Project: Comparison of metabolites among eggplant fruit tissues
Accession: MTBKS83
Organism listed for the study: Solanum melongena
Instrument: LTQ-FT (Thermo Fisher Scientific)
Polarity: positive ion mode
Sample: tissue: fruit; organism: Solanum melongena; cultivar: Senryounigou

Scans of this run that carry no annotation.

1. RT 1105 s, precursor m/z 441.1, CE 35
(423.1 1000)

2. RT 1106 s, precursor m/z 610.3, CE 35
(195.2 167); (236.2 77); (365.3 108); (366.3 44); (368.2 102); (396.6 122); (397.3 960); (398.3 259); (436.2 161); (448.3 1000); (449.2 267); (450.2 49); (577.3 214); (578.4 76)

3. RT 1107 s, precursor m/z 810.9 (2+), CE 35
(666.0 182); (666.9 89); (680.1 1000); (681.0 222); (722.7 269); (727.7 95); (736.4 823); (737.1 905); (788.1 260); (1065.5 169); (1164.6 328); (1165.6 185); (1221.7 189); (1222.6 108)

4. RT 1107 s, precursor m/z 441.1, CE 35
(423.1 1000)

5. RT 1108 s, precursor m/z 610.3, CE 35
(195.2 170); (236.2 104); (365.2 145); (366.3 41); (368.3 108); (396.4 72); (397.3 1000); (398.3 245); (436.2 136); (448.2 969); (449.2 259); (450.2 51); (577.3 226); (578.3 69)

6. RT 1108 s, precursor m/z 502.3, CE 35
(222.2 334); (250.2 86); (252.2 766); (253.2 73); (293.3 259); (294.3 80); (310.3 1000); (311.3 139); (323.2 128); (340.4 242); (469.3 71); (484.4 201); (485.4 118); (486.4 89)

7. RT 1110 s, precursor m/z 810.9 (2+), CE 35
(666.1 141); (680.1 533); (681.1 156); (722.7 172); (727.6 57); (736.7 1000); (737.5 162); (787.9 100); (788.6 132); (793.6 65); (1065.5 79); (1164.7 182); (1165.6 114); (1221.6 70)

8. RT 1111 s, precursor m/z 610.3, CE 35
(195.1 143); (236.2 104); (365.3 123); (366.3 49); (368.3 87); (396.6 81); (397.3 984); (398.3 240); (436.3 109); (448.3 1000); (449.3 259); (450.2 53); (577.3 227); (578.4 68)

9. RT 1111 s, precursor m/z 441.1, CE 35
(423.1 1000)

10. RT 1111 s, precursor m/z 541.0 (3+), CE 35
(491.5 83); (509.8 69); (525.5 67); (680.1 84); (736.8 1000); (738.1 38)

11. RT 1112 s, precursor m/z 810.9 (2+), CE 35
(665.8 84); (666.6 86); (680.1 620); (681.1 101); (722.6 144); (736.7 1000); (737.6 186); (787.8 74); (788.5 92); (793.8 70); (1065.6 78); (1164.5 148); (1165.6 97); (1221.6 87)

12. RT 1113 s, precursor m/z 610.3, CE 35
(195.1 190); (236.2 113); (365.2 144); (368.2 130); (396.5 111); (397.3 987); (398.3 272); (399.4 52); (436.3 118); (448.2 1000); (449.2 255); (577.4 226); (578.4 87); (592.3 46)

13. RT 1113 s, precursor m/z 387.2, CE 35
(149.2 66); (161.2 60); (163.2 36); (189.3 93); (193.2 159); (194.2 216); (194.9 37); (207.2 1000); (224.9 418); (325.0 32); (355.0 35); (368.1 156); (369.0 308)

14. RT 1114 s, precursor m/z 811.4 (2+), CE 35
(666.2 183); (679.8 248); (680.5 339); (722.3 94); (723.1 82); (736.6 1000); (737.5 216); (787.9 122); (788.7 78); (793.5 93); (1065.5 71); (1164.5 206); (1165.6 110); (1221.7 94)

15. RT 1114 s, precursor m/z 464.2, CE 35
(153.1 1000); (241.0 88); (259.1 216); (284.5 120); (295.1 796); (314.4 54); (315.3 32); (449.7 31)

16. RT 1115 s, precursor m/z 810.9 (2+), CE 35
(665.9 88); (666.6 113); (679.8 350); (680.6 412); (727.9 88); (736.6 1000); (737.6 231); (787.9 113); (788.6 78); (793.2 107); (1065.6 103); (1164.6 218); (1165.6 135); (1221.7 122)

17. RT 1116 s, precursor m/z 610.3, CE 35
(174.1 31); (195.1 149); (236.2 85); (365.3 125); (366.3 44); (368.2 140); (397.2 1000); (398.3 257); (436.3 161); (448.3 972); (449.3 223); (577.3 212); (578.4 80); (592.4 35)

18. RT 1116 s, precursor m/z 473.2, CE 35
(195.2 158); (219.9 218); (222.2 194); (272.0 236); (293.1 1000); (310.6 159); (376.2 332); (391.7 147); (399.9 165); (401.2 254); (419.3 156); (454.4 817); (455.4 343); (456.3 250)

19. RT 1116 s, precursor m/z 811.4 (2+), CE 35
(665.9 88); (666.6 114); (679.8 323); (680.6 312); (722.6 151); (736.6 1000); (737.6 248); (788.1 166); (789.1 57); (793.7 75); (1065.5 88); (1164.6 151); (1165.6 104); (1221.6 69)

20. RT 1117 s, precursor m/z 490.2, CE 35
(293.2 1000); (294.4 110); (309.7 84); (339.0 99); (393.3 227); (419.5 200); (446.1 74); (454.1 419); (455.0 250); (470.1 110); (471.2 68); (472.5 339); (473.7 86); (476.4 96)

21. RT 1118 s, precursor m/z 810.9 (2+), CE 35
(666.0 173); (679.8 314); (680.5 271); (722.6 125); (728.2 67); (736.6 1000); (737.6 243); (787.8 85); (788.7 128); (793.2 83); (1065.6 65); (1164.6 154); (1165.6 102); (1221.6 84)

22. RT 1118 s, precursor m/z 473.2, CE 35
(147.2 146); (222.0 137); (257.4 110); (272.1 260); (273.1 106); (290.1 326); (293.1 632); (307.4 96); (427.5 131); (445.9 102); (453.3 154); (454.6 1000); (455.5 236); (456.4 135)

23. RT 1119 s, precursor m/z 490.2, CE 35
(257.0 122); (293.1 1000); (329.4 87); (385.4 85); (447.3 125); (454.7 644); (468.9 88); (470.3 126); (472.1 161); (472.7 393); (473.5 84); (479.3 85); (480.0 139); (481.5 124)

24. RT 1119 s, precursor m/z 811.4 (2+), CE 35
(665.9 169); (666.8 136); (680.1 812); (681.1 244); (722.6 286); (736.4 1000); (737.1 792); (788.1 256); (793.2 77); (1065.5 105); (1164.6 283); (1165.5 186); (1221.6 100); (1222.6 96)

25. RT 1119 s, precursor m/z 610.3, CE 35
(195.2 129); (236.2 76); (365.2 121); (366.2 58); (368.4 100); (396.6 99); (397.3 999); (398.3 237); (413.3 42); (436.1 135); (448.3 1000); (449.3 276); (577.3 248); (578.4 88)

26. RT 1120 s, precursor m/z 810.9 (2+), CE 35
(666.1 212); (680.1 656); (681.1 75); (722.4 120); (723.1 107); (736.7 1000); (737.6 187); (788.2 161); (994.6 73); (1065.5 72); (1164.6 219); (1165.7 138); (1221.5 71); (1222.7 76)

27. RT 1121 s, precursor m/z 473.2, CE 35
(147.2 147); (222.2 319); (236.3 189); (272.1 562); (290.2 301); (293.2 497); (296.7 229); (372.4 190); (410.5 268); (453.3 202); (454.3 1000); (455.2 813); (457.8 178); (463.5 156)

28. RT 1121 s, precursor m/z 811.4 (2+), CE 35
(665.8 103); (666.6 89); (679.8 276); (680.5 328); (722.6 131); (736.7 1000); (737.5 188); (787.9 82); (788.6 106); (793.5 64); (1065.6 70); (1164.6 174); (1165.6 87); (1221.6 76)

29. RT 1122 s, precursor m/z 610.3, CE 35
(195.2 150); (236.2 78); (365.2 104); (366.3 50); (368.4 89); (397.2 1000); (398.3 248); (399.3 41); (436.2 131); (448.3 897); (449.3 265); (450.2 34); (577.3 227); (578.4 77)

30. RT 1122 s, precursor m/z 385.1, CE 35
(193.1 1000)

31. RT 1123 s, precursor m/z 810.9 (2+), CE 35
(665.9 168); (666.7 187); (680.1 1000); (681.0 272); (722.7 275); (736.4 979); (737.1 923); (788.1 187); (793.7 172); (1065.5 168); (1164.6 326); (1165.6 178); (1221.6 144); (1222.7 115)

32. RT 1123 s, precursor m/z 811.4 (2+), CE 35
(666.1 105); (680.1 508); (681.1 127); (722.6 130); (723.6 56); (727.8 55); (736.6 1000); (737.6 197); (788.0 134); (793.2 93); (1164.6 150); (1165.6 83); (1221.6 85); (1222.7 52)

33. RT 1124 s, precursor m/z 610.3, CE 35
(195.2 149); (236.1 79); (365.2 115); (366.3 44); (368.3 126); (396.6 82); (397.3 1000); (398.2 220); (399.4 41); (436.2 131); (448.3 950); (449.3 276); (577.3 257); (578.3 81)

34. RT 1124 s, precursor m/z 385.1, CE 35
(193.0 1000)

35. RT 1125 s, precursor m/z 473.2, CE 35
(222.2 596); (272.1 273); (293.2 1000); (335.6 324); (381.2 394); (403.8 318); (408.4 260); (450.2 520); (453.0 460); (454.5 983); (455.3 691); (456.4 437); (462.4 250); (464.4 268)

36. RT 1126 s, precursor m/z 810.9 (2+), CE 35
(665.9 74); (666.6 93); (680.1 589); (681.0 114); (722.7 153); (736.6 1000); (737.7 210); (787.8 112); (793.3 80); (1065.4 82); (1066.5 55); (1164.6 212); (1165.6 120); (1221.7 99)

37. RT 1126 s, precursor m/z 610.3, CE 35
(195.1 142); (236.2 82); (365.3 128); (366.3 39); (368.2 113); (396.7 146); (397.3 1000); (398.3 264); (436.2 153); (448.3 974); (449.2 236); (450.2 47); (577.4 252); (578.4 96)

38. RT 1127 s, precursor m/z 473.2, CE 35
(147.2 190); (293.2 1000); (309.2 216); (313.3 220); (384.4 352); (391.0 245); (396.9 209); (424.9 197); (454.4 573); (455.4 524); (456.6 204); (461.2 318); (464.2 189); (465.5 222)

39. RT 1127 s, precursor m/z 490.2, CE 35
(252.3 121); (293.1 1000); (358.1 58); (382.1 58); (386.3 122); (410.4 108); (436.9 51); (440.5 53); (453.5 122); (454.8 768); (455.9 58); (470.8 205); (471.6 195); (472.7 430)

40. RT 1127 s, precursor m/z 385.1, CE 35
(193.1 1000)

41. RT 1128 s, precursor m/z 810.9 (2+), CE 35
(666.2 151); (680.1 493); (680.9 63); (722.3 99); (723.1 87); (736.6 1000); (737.6 113); (788.1 142); (793.3 76); (1065.4 74); (1164.6 214); (1165.5 102); (1221.6 79); (1222.6 71)

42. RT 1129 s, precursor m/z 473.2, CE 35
(293.1 1000); (298.2 265); (309.9 253); (338.4 212); (369.9 232); (375.4 315); (418.5 284); (430.4 259); (431.4 218); (451.4 203); (454.3 362); (455.2 511); (461.8 471); (464.4 184)

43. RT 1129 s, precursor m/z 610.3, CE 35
(195.2 145); (236.1 79); (365.2 136); (366.3 60); (368.3 115); (396.6 104); (397.3 971); (398.3 238); (399.3 48); (436.2 119); (448.2 1000); (449.3 214); (577.3 235); (578.3 79)

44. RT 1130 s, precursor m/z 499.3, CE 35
(308.2 172); (338.2 146); (354.2 151); (400.3 992); (401.3 269); (411.3 423); (412.2 184); (413.2 125); (467.3 199); (468.3 266); (481.3 551); (482.3 1000); (483.3 500); (485.3 209)

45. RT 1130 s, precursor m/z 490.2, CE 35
(252.2 64); (256.9 57); (293.1 931); (299.3 66); (310.7 35); (343.2 62); (453.4 64); (454.6 1000); (455.9 51); (470.4 76); (471.5 54); (472.5 317); (473.4 49); (479.1 45)

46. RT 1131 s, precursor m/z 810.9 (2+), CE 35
(666.1 208); (679.8 344); (680.5 336); (722.5 129); (727.7 65); (736.7 1000); (737.6 228); (788.1 190); (793.1 65); (1065.6 100); (1164.6 205); (1165.6 127); (1221.7 73); (1222.6 64)

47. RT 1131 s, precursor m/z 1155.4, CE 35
(521.2 67); (683.1 253); (684.3 60); (975.2 146); (976.2 72); (1137.2 1000); (1138.3 209)

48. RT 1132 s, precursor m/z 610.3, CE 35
(195.1 167); (236.2 88); (365.3 155); (368.2 101); (396.3 75); (397.3 1000); (398.3 235); (436.1 121); (448.2 885); (449.2 221); (450.3 48); (577.3 238); (578.3 93); (592.4 54)

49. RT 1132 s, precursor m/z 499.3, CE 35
(308.3 256); (338.2 130); (354.2 149); (400.2 859); (401.3 388); (411.3 428); (412.3 245); (467.5 354); (468.4 476); (481.4 694); (482.3 1000); (483.3 605); (484.2 136); (485.3 274)

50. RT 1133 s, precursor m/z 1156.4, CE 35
(521.3 48); (683.1 125); (684.2 81); (701.3 31); (975.3 73); (976.3 53); (977.3 33); (1137.3 1000); (1138.3 392); (1139.3 57)

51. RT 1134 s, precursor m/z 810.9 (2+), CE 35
(665.9 81); (666.6 113); (679.8 389); (680.5 249); (681.1 138); (722.6 187); (736.6 1000); (737.4 189); (787.8 96); (788.6 116); (1164.5 181); (1165.5 135); (1221.5 87); (1222.6 74)

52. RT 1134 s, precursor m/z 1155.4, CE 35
(521.3 73); (522.2 33); (683.2 287); (684.3 57); (975.1 176); (976.2 117); (1137.2 1000); (1138.3 221)

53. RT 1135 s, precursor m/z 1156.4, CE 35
(521.2 38); (683.3 129); (684.2 38); (685.3 31); (701.2 30); (975.3 86); (976.3 36); (1137.1 1000); (1138.2 472); (1139.2 37)

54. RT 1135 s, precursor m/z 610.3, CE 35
(195.2 152); (236.2 98); (365.2 104); (368.4 114); (395.2 43); (396.6 90); (397.3 1000); (398.3 256); (436.2 121); (448.3 998); (449.3 233); (577.4 234); (578.4 95); (592.3 46)

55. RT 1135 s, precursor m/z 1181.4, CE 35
(477.1 129); (565.3 89); (631.3 86); (657.2 174); (727.2 307); (728.5 109); (793.3 91); (819.2 320); (837.2 95); (889.2 1000); (890.2 475); (931.2 84); (981.3 351); (982.3 109)

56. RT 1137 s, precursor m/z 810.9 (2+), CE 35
(679.9 363); (680.6 392); (722.4 70); (723.1 78); (728.1 77); (736.6 1000); (737.5 184); (787.9 82); (788.6 83); (793.2 74); (1065.5 94); (1164.6 199); (1165.6 102); (1221.6 92)

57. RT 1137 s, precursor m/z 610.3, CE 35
(195.1 154); (236.1 71); (365.2 138); (368.3 79); (396.4 62); (397.3 878); (398.3 224); (436.3 124); (437.3 40); (448.3 1000); (449.3 242); (450.3 43); (577.3 266); (578.3 101)

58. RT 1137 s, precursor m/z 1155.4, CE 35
(521.3 73); (683.2 314); (684.1 77); (701.6 89); (845.0 49); (863.3 70); (975.2 114); (976.1 135); (1064.3 76); (1072.9 47); (1089.6 52); (1135.5 68); (1137.1 1000); (1138.2 174)

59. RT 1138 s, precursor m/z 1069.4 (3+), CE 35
(1011.0 291); (1039.6 480); (1040.8 336); (1042.4 354); (1045.6 500); (1046.5 542); (1047.4 345); (1048.5 1000); (1052.1 285); (1493.2 420); (1494.3 605); (1501.9 342); (1502.7 469); (1503.7 290)

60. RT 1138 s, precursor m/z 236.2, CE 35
(86.1 1000); (87.1 55)
